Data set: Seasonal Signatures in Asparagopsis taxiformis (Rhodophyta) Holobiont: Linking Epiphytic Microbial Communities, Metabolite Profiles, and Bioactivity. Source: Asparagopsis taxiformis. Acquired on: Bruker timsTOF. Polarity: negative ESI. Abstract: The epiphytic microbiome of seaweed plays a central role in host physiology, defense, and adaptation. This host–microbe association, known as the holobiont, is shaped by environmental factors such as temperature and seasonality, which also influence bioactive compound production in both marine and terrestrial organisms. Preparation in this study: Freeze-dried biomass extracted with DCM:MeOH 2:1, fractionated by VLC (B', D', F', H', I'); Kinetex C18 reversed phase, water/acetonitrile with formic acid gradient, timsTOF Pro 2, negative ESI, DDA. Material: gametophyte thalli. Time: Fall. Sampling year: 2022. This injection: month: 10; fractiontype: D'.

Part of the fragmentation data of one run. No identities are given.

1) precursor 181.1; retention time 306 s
180.8 / 1.000; 100.9 / 0.320

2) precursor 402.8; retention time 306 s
402.8 / 1.000; 343.8 / 0.273; 326.7 / 0.255; 261.1 / 0.242; 158.8 / 0.739; 126.9 / 0.658

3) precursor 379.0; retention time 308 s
126.9 / 1.000

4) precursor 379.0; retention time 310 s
180.8 / 0.034; 126.9 / 1.000

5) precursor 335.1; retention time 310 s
126.9 / 1.000

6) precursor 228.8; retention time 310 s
126.9 / 1.000

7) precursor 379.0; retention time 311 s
182.0 / 0.027; 126.9 / 1.000

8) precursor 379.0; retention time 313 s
126.9 / 1.000

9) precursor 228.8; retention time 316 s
141.0 / 1.000

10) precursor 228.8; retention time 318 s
126.9 / 1.000

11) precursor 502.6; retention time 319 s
502.6 / 0.223; 425.7 / 0.101; 423.7 / 1.000; 421.7 / 0.687; 419.7 / 0.149; 344.7 / 0.170; 342.7 / 0.199; 342.7 / 0.146; 340.7 / 0.101; 204.9 / 0.106;
126.9 / 0.374; 113.0 / 0.478

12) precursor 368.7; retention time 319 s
160.8 / 0.709; 158.8 / 1.000

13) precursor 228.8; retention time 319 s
188.9 / 1.000

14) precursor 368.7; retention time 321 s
236.8 / 0.092; 160.8 / 0.422; 158.8 / 1.000; 126.9 / 0.143

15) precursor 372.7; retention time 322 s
252.7 / 0.027; 240.8 / 0.029; 238.8 / 0.040; 162.8 / 0.382; 160.8 / 1.000; 158.8 / 0.340; 126.9 / 0.025; 119.2 / 0.024

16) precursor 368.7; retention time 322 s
160.8 / 0.267; 158.8 / 1.000

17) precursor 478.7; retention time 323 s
419.2 / 0.196; 418.2 / 1.000; 190.1 / 0.133; 163.1 / 0.202; 126.9 / 0.658

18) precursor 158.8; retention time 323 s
158.8 / 1.000

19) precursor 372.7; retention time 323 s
240.8 / 0.024; 238.8 / 0.027; 238.8 / 0.030; 162.8 / 0.251; 160.8 / 1.000; 158.8 / 0.197; 126.9 / 0.039; 103.3 / 0.025

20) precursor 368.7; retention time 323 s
160.8 / 0.475; 158.8 / 1.000; 126.9 / 0.087

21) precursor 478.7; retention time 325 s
419.2 / 0.437; 418.2 / 1.000; 409.3 / 0.107; 262.9 / 0.082; 190.1 / 0.097; 182.8 / 0.085; 163.1 / 0.089; 126.9 / 0.553

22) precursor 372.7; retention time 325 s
257.9 / 0.039; 250.8 / 0.038; 162.8 / 0.265; 160.8 / 1.000; 158.8 / 0.217; 126.9 / 0.042

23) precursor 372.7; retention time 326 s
250.8 / 0.031; 162.8 / 0.333; 160.8 / 1.000; 158.8 / 0.279; 126.9 / 0.057

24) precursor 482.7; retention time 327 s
126.9 / 1.000

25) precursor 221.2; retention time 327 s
221.2 / 1.000

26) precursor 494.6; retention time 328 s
126.9 / 1.000

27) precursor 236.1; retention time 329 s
177.1 / 1.000

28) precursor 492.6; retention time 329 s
126.9 / 1.000

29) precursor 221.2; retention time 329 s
221.2 / 1.000; 165.1 / 0.319

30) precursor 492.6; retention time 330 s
332.7 / 0.603; 240.8 / 0.587; 196.0 / 0.667; 101.0 / 1.000

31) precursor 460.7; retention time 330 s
126.9 / 1.000

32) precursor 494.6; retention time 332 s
126.9 / 1.000

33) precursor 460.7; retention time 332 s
126.9 / 1.000

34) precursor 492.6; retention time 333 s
126.9 / 1.000; 103.0 / 0.282

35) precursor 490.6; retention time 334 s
219.8 / 0.333; 126.9 / 1.000

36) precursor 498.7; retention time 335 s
126.9 / 1.000

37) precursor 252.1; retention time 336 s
252.1 / 1.000; 179.1 / 0.718; 178.1 / 0.367; 121.1 / 0.359

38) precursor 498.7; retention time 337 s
126.9 / 1.000

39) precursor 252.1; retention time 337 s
252.1 / 1.000; 179.1 / 0.831; 163.0 / 0.573

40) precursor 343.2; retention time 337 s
116.1 / 1.000

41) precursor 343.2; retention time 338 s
169.1 / 1.000

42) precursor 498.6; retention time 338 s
278.8 / 0.184; 126.9 / 1.000

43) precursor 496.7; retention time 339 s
126.9 / 1.000

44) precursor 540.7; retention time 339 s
298.9 / 0.110; 186.1 / 0.122; 126.9 / 1.000

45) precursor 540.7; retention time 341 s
336.9 / 0.360; 126.9 / 1.000

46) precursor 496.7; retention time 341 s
126.9 / 1.000; 126.9 / 0.354

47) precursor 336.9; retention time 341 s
149.0 / 1.000

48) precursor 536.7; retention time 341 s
334.9 / 0.294; 252.8 / 0.302; 126.9 / 1.000

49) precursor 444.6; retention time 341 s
252.1 / 0.131; 242.8 / 0.181; 240.8 / 0.627; 158.8 / 0.142; 126.9 / 1.000

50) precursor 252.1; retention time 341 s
252.1 / 1.000; 179.1 / 0.292; 178.4 / 0.237; 166.1 / 0.187; 151.1 / 0.247

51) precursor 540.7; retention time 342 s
360.8 / 0.146; 336.9 / 0.228; 300.9 / 0.198; 298.9 / 0.194; 126.9 / 1.000

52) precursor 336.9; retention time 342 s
126.9 / 1.000

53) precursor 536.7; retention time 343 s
300.9 / 0.557; 228.9 / 0.443; 126.9 / 1.000

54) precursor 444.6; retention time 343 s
284.8 / 0.206; 242.8 / 0.220; 126.9 / 1.000

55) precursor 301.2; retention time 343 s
178.8 / 1.000; 169.1 / 0.977

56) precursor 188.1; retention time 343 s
126.9 / 1.000

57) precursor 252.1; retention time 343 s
252.1 / 1.000; 179.1 / 0.461; 151.1 / 0.838

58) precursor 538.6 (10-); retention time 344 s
1392.6 / 0.180; 1083.4 / 0.180; 540.6 / 0.924; 538.6 / 1.000; 458.7 / 0.331; 452.8 / 0.194; 380.7 / 0.223; 378.7 / 0.219; 338.8 / 0.227; 336.9 / 0.594;
334.9 / 0.547; 334.8 / 0.252; 300.9 / 0.270; 299.9 / 0.169; 298.9 / 0.453; 286.7 / 0.166; 240.8 / 0.183; 126.9 / 0.716

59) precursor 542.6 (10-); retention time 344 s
1383.6 / 0.080; 1252.1 / 0.097; 973.7 / 0.068; 544.6 / 0.083; 542.6 / 0.315; 540.6 / 0.439; 460.7 / 0.253; 458.7 / 0.077; 398.9 / 0.064; 382.7 / 0.084;
380.7 / 0.103; 338.9 / 0.357; 336.9 / 0.445; 334.9 / 0.092; 334.8 / 0.068; 300.9 / 0.136; 298.9 / 0.121; 126.9 / 1.000

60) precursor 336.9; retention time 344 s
126.9 / 1.000

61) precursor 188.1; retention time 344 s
126.9 / 1.000

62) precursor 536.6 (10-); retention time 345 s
1421.9 / 0.131; 1158.8 / 0.165; 1045.1 / 0.135; 538.6 / 1.000; 536.6 / 0.382; 534.6 / 0.196; 458.7 / 0.174; 456.7 / 0.226; 429.0 / 0.138; 380.7 / 0.193;
378.7 / 0.309; 372.7 / 0.141; 336.9 / 0.480; 334.9 / 0.251; 332.7 / 0.128; 298.9 / 0.177; 252.8 / 0.165; 126.9 / 0.269

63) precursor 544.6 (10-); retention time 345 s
1476.1 / 0.054; 544.6 / 0.183; 542.6 / 0.211; 462.7 / 0.053; 460.6 / 0.104; 388.8 / 0.041; 382.8 / 0.052; 374.8 / 0.056; 338.9 / 0.083; 336.9 / 0.123;
300.9 / 0.050; 162.8 / 0.043; 126.9 / 1.000

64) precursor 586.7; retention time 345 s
286.7 / 0.177; 126.9 / 1.000

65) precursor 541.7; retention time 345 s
380.7 / 0.086; 378.7 / 0.123; 300.9 / 0.203; 298.9 / 0.171; 126.9 / 1.000

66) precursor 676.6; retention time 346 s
547.6 / 0.292; 484.2 / 0.354; 456.8 / 0.323; 126.9 / 1.000

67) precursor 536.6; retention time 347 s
126.9 / 1.000

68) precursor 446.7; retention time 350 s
371.8 / 0.081; 170.8 / 0.044; 158.8 / 0.135; 126.9 / 1.000

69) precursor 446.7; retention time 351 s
371.8 / 0.029; 160.8 / 0.090; 158.8 / 0.064; 126.9 / 1.000

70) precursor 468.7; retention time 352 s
126.9 / 1.000

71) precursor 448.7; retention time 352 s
372.8 / 0.029; 370.7 / 0.064; 174.8 / 0.047; 167.0 / 0.029; 162.8 / 0.033; 160.8 / 0.163; 158.8 / 0.061; 126.9 / 1.000

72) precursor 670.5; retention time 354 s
609.0 / 0.158; 592.6 / 0.229; 588.6 / 0.342; 510.6 / 0.134; 508.6 / 0.211; 506.7 / 0.246; 390.7 / 0.690; 388.7 / 0.570; 370.7 / 0.197; 348.8 / 0.271;
308.8 / 0.225; 306.8 / 0.268; 182.8 / 0.151; 126.9 / 1.000

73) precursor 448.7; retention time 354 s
172.8 / 0.021; 170.8 / 0.025; 160.8 / 0.062; 158.8 / 0.073; 126.9 / 1.000

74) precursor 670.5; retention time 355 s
588.6 / 0.184; 512.6 / 0.101; 510.6 / 0.129; 508.7 / 0.282; 454.7 / 0.104; 452.7 / 0.167; 428.7 / 0.104; 427.7 / 0.134; 390.7 / 0.564; 388.8 / 0.189;
386.8 / 0.107; 372.7 / 0.291; 310.8 / 0.126; 308.8 / 0.529; 298.9 / 0.156; 182.8 / 0.101; 126.9 / 1.000
